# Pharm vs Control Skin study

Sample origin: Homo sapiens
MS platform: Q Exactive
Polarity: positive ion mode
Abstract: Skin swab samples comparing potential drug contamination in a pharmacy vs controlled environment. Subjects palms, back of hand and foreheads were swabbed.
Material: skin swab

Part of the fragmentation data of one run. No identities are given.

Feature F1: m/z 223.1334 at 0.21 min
218.984 100
190.989 42
200.973 30
172.979 10
134.999 9
162.994 8

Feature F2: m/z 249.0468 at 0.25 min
129.003 100
147.014 92
189.025 74
249.046 69
143.019 63
155.019 59
173.030 34
159.015 33
161.030 21
221.051 15
177.026 13
119.019 11
101.009 10
171.014 10

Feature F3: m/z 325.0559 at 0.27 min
265.023 100
170.997 65
144.981 41
158.997 32
189.007 31
98.976 29
159.008 23
162.992 20
205.002 19
237.029 19
174.992 18
177.021 14
283.034 14
85.029 13

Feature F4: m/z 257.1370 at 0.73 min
257.136 100
78.085 18
240.152 11
137.060 8
89.060 8
111.081 7
203.973 7
86.013 7
78.924 6
67.924 6
56.946 6
53.903 5

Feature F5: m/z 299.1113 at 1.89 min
299.111 100
263.091 18
281.138 17
194.058 17
95.049 15
197.081 14
125.060 12
239.127 11
235.098 10
99.045 9
123.042 9
75.100 7

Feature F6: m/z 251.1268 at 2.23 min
251.126 100
233.118 17
109.065 12
93.070 11
205.122 11
95.049 10
173.096 10
123.081 10
99.044 9
125.097 9
135.081 9
85.028 8
169.123 8
185.009 8
